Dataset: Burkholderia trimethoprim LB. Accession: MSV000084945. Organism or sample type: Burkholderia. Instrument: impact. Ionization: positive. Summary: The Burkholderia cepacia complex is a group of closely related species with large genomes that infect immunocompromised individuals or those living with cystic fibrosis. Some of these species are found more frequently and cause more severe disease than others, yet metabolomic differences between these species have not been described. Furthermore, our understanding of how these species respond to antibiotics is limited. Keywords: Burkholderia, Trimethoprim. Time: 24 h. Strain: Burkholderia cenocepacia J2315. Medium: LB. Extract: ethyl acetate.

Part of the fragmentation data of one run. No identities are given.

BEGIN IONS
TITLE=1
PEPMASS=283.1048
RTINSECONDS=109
84.9592 127
283.1062 999
END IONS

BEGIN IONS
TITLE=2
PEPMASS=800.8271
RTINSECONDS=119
280.0976 999
281.0989 78
282.0950 25
283.1056 100
345.0762 66
410.1563 100
410.6574 47
540.2133 248
540.7132 144
541.2140 63
END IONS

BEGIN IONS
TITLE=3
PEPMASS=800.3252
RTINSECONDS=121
280.0974 999
281.0994 83
283.1051 73
345.0756 41
410.1559 78
410.6571 55
540.2110 218
540.7132 170
541.2105 56
605.1884 33
END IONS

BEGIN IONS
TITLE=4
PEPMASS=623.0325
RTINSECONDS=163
331.9548 262
393.9705 362
413.9792 236
415.9733 286
455.9896 238
475.9934 362
477.9915 430
540.0068 886
558.0183 217
623.0337 999
END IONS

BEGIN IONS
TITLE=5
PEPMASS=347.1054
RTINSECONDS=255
139.0845 139
171.0292 64
199.0250 435
211.9960 320
213.0039 66
227.0200 226
245.9846 188
261.0072 833
262.0107 85
347.1073 999
END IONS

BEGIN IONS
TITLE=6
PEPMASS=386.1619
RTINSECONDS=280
120.0815 112
160.0529 45
201.1402 44
228.0793 50
245.1305 149
264.1031 999
265.1064 54
283.0765 227
301.0868 168
319.0959 74
END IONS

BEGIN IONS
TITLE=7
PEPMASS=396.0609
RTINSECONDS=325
136.0616 877
199.0254 410
211.9965 280
213.0014 83
214.0104 69
227.0201 266
245.9836 159
261.0075 999
262.0094 127
263.0042 64
END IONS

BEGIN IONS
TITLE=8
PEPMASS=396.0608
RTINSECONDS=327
136.0618 819
199.0255 443
211.9966 234
213.0030 82
227.0202 236
245.9847 212
261.0075 999
262.0100 120
263.0045 69
396.0618 63
END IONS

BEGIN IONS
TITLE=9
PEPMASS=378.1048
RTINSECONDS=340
70.0636 44
120.0556 113
164.0935 999
165.0962 105
215.0199 72
261.0083 89
END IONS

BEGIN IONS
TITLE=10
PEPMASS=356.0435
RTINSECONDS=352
96.0436 138
171.0303 64
199.0249 395
211.9965 284
213.0025 100
227.0198 248
245.9846 182
261.0077 999
262.0097 145
263.0062 99
END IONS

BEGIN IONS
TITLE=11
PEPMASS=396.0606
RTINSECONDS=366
136.0620 999
137.0641 64
199.0254 218
211.9970 136
213.0032 35
227.0203 118
245.9845 93
261.0083 376
262.0114 47
263.0046 29
END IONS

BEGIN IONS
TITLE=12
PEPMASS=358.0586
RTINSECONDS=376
171.0297 79
199.0247 511
211.9958 310
213.0038 89
214.0119 73
227.0200 242
245.9835 206
261.0074 999
262.0105 126
263.0042 81
END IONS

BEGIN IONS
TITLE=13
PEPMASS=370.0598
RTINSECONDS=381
109.0750 81
110.0596 629
199.0247 584
211.9955 372
213.0029 117
227.0208 244
245.9848 232
261.0085 999
262.0104 151
263.0036 114
END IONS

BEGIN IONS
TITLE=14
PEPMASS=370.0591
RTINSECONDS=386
110.0597 579
171.0297 72
199.0255 395
211.9967 313
213.0037 70
227.0200 250
245.9841 220
261.0077 999
262.0107 136
263.0046 101
END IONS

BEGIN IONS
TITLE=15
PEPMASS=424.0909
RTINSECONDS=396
164.0932 999
165.0954 67
199.0251 121
211.9968 58
227.0204 86
245.9842 49
261.0075 189
424.0930 54
END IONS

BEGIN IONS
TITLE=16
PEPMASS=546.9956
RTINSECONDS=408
184.9952 32
227.0086 41
230.9845 34
231.9926 310
233.9865 32
274.0028 999
275.0045 128
275.9976 87
END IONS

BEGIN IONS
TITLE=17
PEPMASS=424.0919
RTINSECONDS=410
164.0932 999
165.0959 80
199.0248 147
211.9965 76
213.0038 24
227.0202 85
245.9840 63
261.0070 173
262.0101 20
424.0924 55
END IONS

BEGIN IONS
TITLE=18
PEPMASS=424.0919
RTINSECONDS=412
164.0932 999
165.0957 83
199.0250 140
211.9966 76
213.0031 26
227.0203 82
245.9836 56
261.0076 185
262.0105 17
424.0936 55
END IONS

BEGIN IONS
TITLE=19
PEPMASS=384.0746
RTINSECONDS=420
124.0757 999
199.0253 430
211.9966 303
213.0024 79
227.0203 243
245.9841 184
261.0079 899
262.0099 93
263.0039 81
384.0764 120
END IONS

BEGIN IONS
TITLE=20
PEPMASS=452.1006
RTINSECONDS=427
192.1028 999
193.1068 108
199.0251 467
211.9965 250
213.0025 90
227.0199 343
245.9865 215
261.0078 532
262.0130 87
452.1010 751
END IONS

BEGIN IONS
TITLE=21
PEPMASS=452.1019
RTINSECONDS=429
171.0305 69
192.1024 999
193.1061 82
199.0256 519
211.9976 216
213.0032 93
227.0206 311
245.9848 244
261.0081 529
452.1021 719
END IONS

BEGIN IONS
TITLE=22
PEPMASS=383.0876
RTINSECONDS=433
123.0437 22
139.0215 32
167.0172 31
168.0249 33
169.0318 23
169.0763 999
170.0792 114
181.0331 119
215.0203 170
383.0891 60
END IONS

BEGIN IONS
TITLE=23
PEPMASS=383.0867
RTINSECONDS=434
139.0204 34
167.0162 44
169.0762 999
170.0788 129
181.0320 88
215.0207 176
383.0914 76
END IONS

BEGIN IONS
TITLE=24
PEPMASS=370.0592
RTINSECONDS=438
171.0304 55
199.0254 355
211.9961 273
213.0034 86
214.0117 55
227.0205 211
245.9847 166
261.0076 999
262.0103 113
263.0034 138
END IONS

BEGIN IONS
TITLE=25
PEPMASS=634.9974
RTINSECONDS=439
261.0065 19
328.9952 999
329.9982 129
330.9903 107
347.0056 29
END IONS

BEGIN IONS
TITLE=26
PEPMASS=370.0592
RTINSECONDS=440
199.0254 426
200.0288 49
211.9967 301
213.0030 105
214.0112 58
227.0197 253
245.9843 188
261.0074 999
262.0092 108
263.0033 99
END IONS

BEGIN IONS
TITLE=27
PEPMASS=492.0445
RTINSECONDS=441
181.0321 143
199.0251 232
211.9964 93
215.0200 358
227.0204 196
245.9849 84
261.0078 999
262.0114 115
263.0035 83
492.0461 67
END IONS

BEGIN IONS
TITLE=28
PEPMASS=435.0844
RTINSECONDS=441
118.0656 96
157.0767 118
175.0871 493
199.0252 490
211.9958 177
227.0208 331
245.9839 203
261.0076 999
262.0102 91
263.0051 109
END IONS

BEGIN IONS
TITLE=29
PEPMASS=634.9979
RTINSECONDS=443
328.9956 999
329.9980 158
330.9923 109
347.0068 38
END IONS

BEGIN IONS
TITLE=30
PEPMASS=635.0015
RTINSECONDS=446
328.9953 999
329.9982 130
330.9922 115
347.0038 26
END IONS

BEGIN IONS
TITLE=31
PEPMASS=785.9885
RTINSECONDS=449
261.0080 999
262.0111 124
263.0031 132
289.0023 479
478.9883 559
479.4899 259
479.9882 250
631.9899 225
632.4938 135
632.9882 159
END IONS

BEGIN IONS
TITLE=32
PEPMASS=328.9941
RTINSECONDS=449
328.9945 999
329.2541 69
END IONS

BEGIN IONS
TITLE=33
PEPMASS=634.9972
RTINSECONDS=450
261.0068 18
328.9944 999
329.9975 128
330.9912 104
347.0058 31
END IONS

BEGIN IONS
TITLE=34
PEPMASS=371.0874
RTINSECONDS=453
146.0593 101
178.0324 100
192.0474 151
193.0551 220
199.0243 175
211.9967 181
240.0520 275
245.9843 123
261.0075 516
371.0890 999
END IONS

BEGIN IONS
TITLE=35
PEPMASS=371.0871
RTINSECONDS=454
146.0602 94
178.0320 106
192.0479 161
193.0550 233
199.0264 137
211.9963 117
240.0516 240
261.0073 354
323.0857 122
371.0893 999
END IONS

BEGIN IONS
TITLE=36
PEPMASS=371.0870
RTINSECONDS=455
146.0605 140
171.0300 92
178.0324 122
192.0479 223
193.0554 310
238.0362 104
240.0517 346
261.0078 240
323.0853 135
371.0883 999
END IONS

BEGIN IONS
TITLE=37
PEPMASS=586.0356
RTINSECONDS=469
245.0359 123
262.0408 97
265.0084 165
277.0092 144
280.0326 542
281.0357 79
292.0327 999
293.0346 141
294.0294 54
310.0426 234
END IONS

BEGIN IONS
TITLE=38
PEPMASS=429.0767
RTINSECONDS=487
169.0764 999
199.0248 437
211.9977 265
213.0032 67
214.0137 72
227.0199 257
245.9846 228
261.0087 755
262.0131 87
429.0771 223
END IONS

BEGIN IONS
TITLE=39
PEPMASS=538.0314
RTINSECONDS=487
199.0248 308
211.9974 125
213.0055 59
227.0201 308
245.9847 120
261.0083 999
262.0088 111
263.0033 114
278.0349 54
538.0344 192
END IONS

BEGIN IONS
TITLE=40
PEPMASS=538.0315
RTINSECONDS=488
199.0255 332
211.9974 106
213.0043 47
214.0116 46
227.0204 289
245.9842 118
261.0077 999
262.0111 115
263.0049 113
538.0330 135
END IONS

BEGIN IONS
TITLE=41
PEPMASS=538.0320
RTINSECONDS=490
199.0248 394
211.9958 179
213.0019 68
227.0202 357
228.0231 60
245.9845 125
261.0078 999
262.0106 102
263.0034 101
538.0341 130
END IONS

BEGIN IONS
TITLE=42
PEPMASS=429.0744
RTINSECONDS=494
169.0764 999
170.0800 99
199.0249 446
211.9966 251
213.0027 83
227.0200 260
245.9845 177
261.0077 584
262.0107 68
429.0760 240
END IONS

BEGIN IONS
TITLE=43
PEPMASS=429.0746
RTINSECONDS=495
169.0760 999
170.0793 108
199.0248 405
211.9960 231
213.0032 71
227.0198 252
245.9840 168
261.0074 640
262.0107 68
429.0754 272
END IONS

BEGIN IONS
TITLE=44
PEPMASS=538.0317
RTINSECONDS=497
199.0250 297
211.9962 121
213.0034 48
227.0198 265
245.9842 110
261.0074 999
262.0099 108
263.0040 88
278.0345 41
538.0331 153
END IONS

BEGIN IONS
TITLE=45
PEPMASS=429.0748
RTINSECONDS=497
169.0764 999
170.0797 91
199.0253 383
211.9963 234
213.0030 61
227.0199 231
245.9845 147
261.0079 642
262.0109 78
429.0761 280
END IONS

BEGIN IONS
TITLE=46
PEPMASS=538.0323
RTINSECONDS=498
199.0248 327
211.9964 134
213.0038 48
227.0199 271
245.9843 111
261.0078 999
262.0106 104
263.0040 85
278.0336 39
538.0329 139
END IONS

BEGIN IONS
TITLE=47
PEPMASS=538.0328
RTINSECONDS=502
199.0251 359
211.9964 147
213.0035 61
227.0206 305
245.9848 119
261.0078 999
262.0112 110
263.0046 104
278.0356 41
538.0332 112
END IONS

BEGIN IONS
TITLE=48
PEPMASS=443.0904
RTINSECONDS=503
183.0920 999
184.0951 117
199.0255 348
211.9964 189
227.0205 268
245.9843 184
261.0079 788
262.0108 86
263.0048 66
443.0907 118
END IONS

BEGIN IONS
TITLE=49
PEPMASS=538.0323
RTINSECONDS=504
199.0247 392
211.9964 190
213.0033 80
227.0198 367
245.9834 148
261.0081 999
262.0091 137
263.0035 72
278.0341 46
538.0328 177
END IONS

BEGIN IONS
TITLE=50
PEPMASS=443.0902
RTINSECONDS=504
183.0918 999
184.0963 136
199.0252 406
211.9961 215
213.0029 71
227.0204 315
245.9850 176
261.0075 855
262.0103 73
443.0900 132
END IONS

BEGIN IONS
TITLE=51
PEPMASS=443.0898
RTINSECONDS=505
183.0921 999
184.0953 165
199.0248 399
211.9969 235
213.0022 74
227.0208 226
245.9843 185
261.0087 776
262.0089 96
443.0938 137
END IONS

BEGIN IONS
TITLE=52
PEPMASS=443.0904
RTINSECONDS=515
183.0920 999
184.0956 120
199.0249 421
211.9964 246
213.0027 73
227.0199 281
245.9842 190
261.0078 679
262.0106 72
443.0911 141
END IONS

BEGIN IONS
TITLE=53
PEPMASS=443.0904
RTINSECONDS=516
183.0920 999
184.0955 127
199.0253 413
211.9969 252
213.0035 74
227.0200 290
245.9847 173
261.0078 679
262.0101 74
443.0915 131
END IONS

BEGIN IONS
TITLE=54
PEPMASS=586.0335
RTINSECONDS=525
245.0370 85
262.0406 59
265.0089 182
277.0096 156
280.0337 585
281.0348 76
292.0329 999
293.0350 114
294.0280 88
310.0436 227
END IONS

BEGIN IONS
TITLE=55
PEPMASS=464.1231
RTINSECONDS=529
136.0619 609
148.0622 349
199.0252 195
204.1248 999
205.1284 111
211.9961 102
227.0201 118
245.9844 67
261.0079 211
464.1243 70
END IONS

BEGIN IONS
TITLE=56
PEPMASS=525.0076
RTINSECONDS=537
240.0155 739
255.9929 431
256.9944 85
270.0074 84
282.9907 121
315.0169 116
434.9969 121
482.9986 362
484.0028 85
525.0090 999
END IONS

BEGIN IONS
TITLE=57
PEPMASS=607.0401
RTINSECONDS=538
282.9900 664
283.9924 85
284.9867 67
301.0018 15
315.0157 999
316.0193 127
317.0131 99
333.0272 25
END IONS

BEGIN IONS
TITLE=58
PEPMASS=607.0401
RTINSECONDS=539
282.9898 656
283.9933 90
284.9861 55
315.0158 999
316.0197 144
317.0125 97
333.0287 33
END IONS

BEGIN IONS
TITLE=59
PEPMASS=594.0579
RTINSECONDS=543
199.0250 276
211.9974 102
213.0027 43
227.0196 267
245.9844 92
261.0078 999
262.0105 106
263.0041 91
334.0607 224
594.0604 137
END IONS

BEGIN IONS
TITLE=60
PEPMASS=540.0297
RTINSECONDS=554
199.0259 46
211.9954 23
227.0196 32
241.0184 27
261.0092 33
265.0095 158
280.0330 999
281.0357 129
282.0302 73
540.0338 279
END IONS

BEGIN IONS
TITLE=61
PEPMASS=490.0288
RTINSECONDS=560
199.0250 571
211.9968 279
213.0036 72
215.0080 86
227.0195 387
230.0311 999
231.0338 90
245.9842 254
261.0081 559
490.0310 408
END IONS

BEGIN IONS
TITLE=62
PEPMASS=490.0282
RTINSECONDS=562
199.0251 540
211.9964 250
213.0034 80
215.0084 79
227.0200 407
230.0309 999
231.0347 122
245.9844 238
261.0075 590
490.0298 410
END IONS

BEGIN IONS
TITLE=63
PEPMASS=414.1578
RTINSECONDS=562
154.1598 364
199.0250 787
211.9962 324
213.0044 106
227.0201 517
245.9839 345
261.0075 999
262.0114 120
263.0040 95
414.1580 811
END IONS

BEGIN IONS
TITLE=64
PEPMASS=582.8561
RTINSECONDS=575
395.2334 999
395.7352 414
396.2372 133
404.2394 463
404.7400 231
405.2392 71
582.8573 634
END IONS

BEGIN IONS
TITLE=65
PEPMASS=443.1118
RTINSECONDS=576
167.1178 92
195.1131 322
199.0252 308
211.9966 185
213.0024 59
227.0200 196
245.9843 126
261.0078 999
262.0094 125
263.0034 69
END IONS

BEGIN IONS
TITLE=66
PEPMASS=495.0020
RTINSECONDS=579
215.0202 45
237.0033 85
280.9921 999
281.9944 99
282.9883 65
495.0036 759
END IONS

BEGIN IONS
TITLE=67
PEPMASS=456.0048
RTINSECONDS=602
374.0148 85
375.9758 60
376.0324 74
393.9867 96
408.0030 99
410.0021 72
425.9590 130
437.9975 62
454.1753 62
456.0064 999
END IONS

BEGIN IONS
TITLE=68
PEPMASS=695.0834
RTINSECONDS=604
118.0649 76
175.0869 359
199.0251 165
211.9961 55
227.0206 224
261.0074 999
262.0103 127
263.0043 83
435.0869 142
695.0847 334
END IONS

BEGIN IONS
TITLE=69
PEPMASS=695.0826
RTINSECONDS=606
118.0647 73
175.0870 265
199.0249 195
227.0192 223
245.9847 59
261.0077 999
262.0104 122
263.0034 113
435.0857 123
695.0850 312
END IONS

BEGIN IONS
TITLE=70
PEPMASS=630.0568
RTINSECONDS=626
199.0253 200
211.9969 69
213.0036 32
227.0204 235
245.9850 79
261.0079 999
262.0103 121
263.0036 84
370.0609 120
630.0595 60
END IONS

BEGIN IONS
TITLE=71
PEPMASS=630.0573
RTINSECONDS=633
199.0254 210
211.9970 67
213.0035 30
227.0205 215
228.0239 28
245.9848 64
261.0081 999
262.0109 124
263.0042 92
370.0612 121
END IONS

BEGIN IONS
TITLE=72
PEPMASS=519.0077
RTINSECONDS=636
199.0253 255
211.9968 93
227.0210 159
245.9849 86
261.0081 999
262.0113 129
263.0054 84
378.0034 40
409.9770 77
471.0056 88
END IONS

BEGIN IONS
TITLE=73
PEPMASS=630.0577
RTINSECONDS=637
199.0247 180
211.9962 56
213.0031 24
227.0198 194
245.9843 60
261.0074 999
262.0103 115
263.0039 92
370.0601 131
630.0589 28
END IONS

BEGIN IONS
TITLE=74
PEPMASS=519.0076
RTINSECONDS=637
199.0257 283
211.9968 159
213.0037 52
227.0205 166
245.9847 138
261.0076 999
262.0102 133
263.0036 100
409.9788 89
471.0057 96
END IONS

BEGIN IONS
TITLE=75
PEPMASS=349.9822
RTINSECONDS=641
106.9983 652
228.9689 122
243.9926 999
244.9942 165
245.9879 128
287.9645 477
301.9818 162
302.9888 818
303.9891 128
304.9846 127
END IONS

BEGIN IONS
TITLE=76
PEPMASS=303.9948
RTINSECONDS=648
210.0051 74
211.0129 121
223.0125 274
240.9702 67
241.9763 352
243.9913 65
255.9916 107
257.0003 480
258.9962 72
303.9961 999
END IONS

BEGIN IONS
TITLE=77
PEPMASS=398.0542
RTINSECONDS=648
171.0298 41
199.0249 341
211.9967 215
213.0022 69
214.0114 55
227.0200 209
245.9843 140
261.0078 999
262.0104 127
263.0046 74
END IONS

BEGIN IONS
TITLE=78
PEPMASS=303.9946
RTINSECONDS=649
207.9892 71
210.0032 67
211.0123 141
223.0122 267
224.0175 68
240.9689 64
241.9763 412
255.9923 95
256.9998 480
303.9954 999
END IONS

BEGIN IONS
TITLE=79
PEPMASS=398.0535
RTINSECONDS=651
171.0297 41
199.0249 320
211.9963 204
213.0031 65
214.0113 41
227.0200 206
245.9843 142
261.0077 999
262.0107 118
263.0041 77
END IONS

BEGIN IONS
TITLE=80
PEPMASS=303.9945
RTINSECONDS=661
181.0020 84
207.9883 102
208.9969 136
239.9619 80
240.9694 291
241.9771 410
255.9928 303
257.0007 607
258.0020 91
303.9959 999
END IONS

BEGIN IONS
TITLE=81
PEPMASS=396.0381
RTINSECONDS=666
154.9996 51
170.0219 46
200.9507 96
203.0021 302
215.9753 83
230.9973 999
232.0013 148
232.9938 95
258.9930 143
END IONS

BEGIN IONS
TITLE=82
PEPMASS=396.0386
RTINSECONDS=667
154.9983 67
170.0221 68
200.9503 70
203.0024 279
215.9736 131
230.9973 999
232.0000 117
232.9935 64
243.9682 82
258.9920 137
END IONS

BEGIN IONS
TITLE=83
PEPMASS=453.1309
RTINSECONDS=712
164.1066 116
193.1344 999
194.1376 115
199.0258 352
205.1344 67
211.9977 132
227.0187 163
245.9850 81
261.0083 933
262.0108 141
END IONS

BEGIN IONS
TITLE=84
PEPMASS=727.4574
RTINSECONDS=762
120.9659 62
164.0091 42
727.4589 999
END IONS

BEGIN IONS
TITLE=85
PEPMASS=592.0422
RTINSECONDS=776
199.0250 235
211.9958 87
213.0023 29
214.0118 35
227.0199 227
245.9838 84
261.0073 999
262.0107 120
263.0039 101
332.0436 36
END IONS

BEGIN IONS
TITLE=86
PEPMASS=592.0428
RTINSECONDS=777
199.0253 238
211.9968 92
213.0031 39
214.0124 34
227.0203 217
245.9844 90
261.0075 999
262.0103 115
263.0036 97
332.0453 44
END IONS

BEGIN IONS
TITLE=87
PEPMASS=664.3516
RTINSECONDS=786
213.1000 346
239.0797 58
398.2317 105
399.2348 48
588.3370 69
664.3558 999
END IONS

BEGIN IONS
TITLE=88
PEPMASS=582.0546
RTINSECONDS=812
199.0253 248
211.9968 89
213.0044 41
214.0123 32
227.0206 236
228.0258 29
245.9853 101
261.0077 999
262.0111 107
263.0043 84
END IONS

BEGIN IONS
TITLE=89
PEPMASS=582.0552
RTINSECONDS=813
199.0256 254
211.9966 94
213.0040 44
227.0201 208
228.0235 32
245.9844 101
261.0077 999
262.0111 107
263.0042 84
322.0584 35
END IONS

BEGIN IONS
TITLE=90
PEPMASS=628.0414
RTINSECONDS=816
199.0248 372
211.9966 134
227.0198 363
230.9971 674
245.9839 123
261.0078 999
262.0105 126
263.0042 100
321.0490 131
368.0447 464
END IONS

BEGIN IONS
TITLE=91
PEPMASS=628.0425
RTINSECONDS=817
199.0255 393
211.9969 128
227.0203 374
230.9977 685
245.9853 121
261.0084 999
262.0110 119
321.0504 99
368.0453 479
369.0493 91
END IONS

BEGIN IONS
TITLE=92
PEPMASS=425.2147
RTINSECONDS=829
365.1929 46
425.2155 999
END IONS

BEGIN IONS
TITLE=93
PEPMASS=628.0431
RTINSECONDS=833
199.0255 247
200.0261 37
211.9971 60
213.0035 36
214.0107 33
227.0209 196
245.9849 91
261.0078 999
262.0101 122
263.0051 90
END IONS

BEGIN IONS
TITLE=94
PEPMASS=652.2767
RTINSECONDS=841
282.9911 23
392.2773 999
393.2811 230
394.2841 25
652.2751 101
END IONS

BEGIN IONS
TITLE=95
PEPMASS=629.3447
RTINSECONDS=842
199.0259 262
227.0195 295
245.9839 108
261.0078 999
262.0099 115
322.3108 330
351.3381 133
369.3479 123
370.2964 106
629.3465 506
END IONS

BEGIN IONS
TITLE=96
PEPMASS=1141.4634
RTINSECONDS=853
1141.4696 999
END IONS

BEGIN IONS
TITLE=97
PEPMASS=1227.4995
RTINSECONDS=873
155.0704 23
1227.5031 999
END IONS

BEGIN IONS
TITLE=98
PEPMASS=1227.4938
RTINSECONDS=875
1227.5056 999
END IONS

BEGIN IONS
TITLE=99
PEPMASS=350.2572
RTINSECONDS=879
112.0281 133
131.0019 402
231.1427 118
239.2366 140
295.1962 375
313.2047 141
313.2749 269
350.2581 999
END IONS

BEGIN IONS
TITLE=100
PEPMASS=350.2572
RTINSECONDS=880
112.0282 266
131.0016 733
149.0131 144
223.0502 118
239.2382 147
295.1947 520
313.2068 376
313.2722 144
331.2169 171
350.2586 999
END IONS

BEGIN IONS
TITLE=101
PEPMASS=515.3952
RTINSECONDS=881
112.0280 312
131.0018 165
223.0497 279
231.1438 484
295.1955 218
313.2064 135
350.2587 999
350.7607 359
387.2425 182
515.3958 371
END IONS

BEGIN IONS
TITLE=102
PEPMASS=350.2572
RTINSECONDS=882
112.0278 378
131.0012 813
223.0494 135
231.1438 135
239.2357 128
295.1950 514
313.2054 409
313.2742 157
331.2169 219
350.2579 999
END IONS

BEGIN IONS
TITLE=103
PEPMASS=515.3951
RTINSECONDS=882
112.0278 331
131.0012 173
223.0498 220
231.1436 451
295.1946 243
313.2055 160
350.2578 999
350.7597 354
387.2434 194
515.3948 368
END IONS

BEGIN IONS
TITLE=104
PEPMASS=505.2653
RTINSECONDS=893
81.0688 28
123.1171 61
124.1128 225
136.0526 999
137.0558 72
138.0500 131
162.0685 30
218.1315 52
505.2683 408
END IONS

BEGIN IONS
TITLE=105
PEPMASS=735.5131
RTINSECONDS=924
83.0847 85
95.0844 150
97.1003 96
109.1007 97
239.2372 74
251.2383 70
313.2755 92
325.2765 96
563.5040 999
564.5067 396
END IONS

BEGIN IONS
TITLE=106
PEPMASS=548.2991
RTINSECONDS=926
119.0854 999
120.0877 65
133.0655 105
135.0798 81
263.1272 94
397.2012 55
531.2750 151
END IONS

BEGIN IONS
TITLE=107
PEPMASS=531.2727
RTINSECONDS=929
119.0854 999
120.0888 60
133.0656 117
263.1279 43
531.2729 100
END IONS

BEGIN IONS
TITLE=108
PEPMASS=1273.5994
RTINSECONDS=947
581.2424 148
582.2465 39
637.3054 999
638.3085 339
639.3119 67
1273.6023 405
END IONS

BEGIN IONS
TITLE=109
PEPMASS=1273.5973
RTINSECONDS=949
581.2423 143
582.2477 42
637.3055 999
638.3085 336
639.3120 67
1273.6029 490
END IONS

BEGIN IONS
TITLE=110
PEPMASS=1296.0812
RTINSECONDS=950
637.3054 42
659.2874 999
659.7894 33
660.2906 359
661.2939 74
977.4356 132
977.9371 136
978.4388 82
978.9424 30
1296.0865 270
END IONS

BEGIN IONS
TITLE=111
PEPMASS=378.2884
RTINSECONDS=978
112.0281 455
131.0014 676
149.0124 129
223.0489 162
267.2688 119
323.2261 394
341.2367 402
341.3051 189
359.2464 161
378.2880 999
END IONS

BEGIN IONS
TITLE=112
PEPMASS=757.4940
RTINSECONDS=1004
195.0039 999
196.0080 48
563.5018 58
757.4977 461
END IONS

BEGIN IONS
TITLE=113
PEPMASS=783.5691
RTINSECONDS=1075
195.0033 23
301.1419 69
393.2979 999
394.3015 226
395.3057 38
413.2660 465
414.2701 111
END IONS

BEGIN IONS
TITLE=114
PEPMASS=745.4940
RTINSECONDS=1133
83.0843 43
85.1007 45
95.0847 60
97.1005 47
109.1006 45
195.0038 999
196.0064 39
239.2383 50
607.5287 77
745.4984 474
END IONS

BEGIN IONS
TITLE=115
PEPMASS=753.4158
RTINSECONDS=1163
101.0705 145
119.0858 75
120.0889 28
195.0034 58
753.4179 999
END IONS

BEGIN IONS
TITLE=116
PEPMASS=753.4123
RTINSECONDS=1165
101.0706 999
119.0854 49
753.4191 343
END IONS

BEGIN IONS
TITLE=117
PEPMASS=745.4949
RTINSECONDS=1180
95.0852 42
195.0037 999
745.4982 455
END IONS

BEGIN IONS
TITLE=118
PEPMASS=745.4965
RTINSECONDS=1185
95.0855 51
195.0042 999
745.4990 548
END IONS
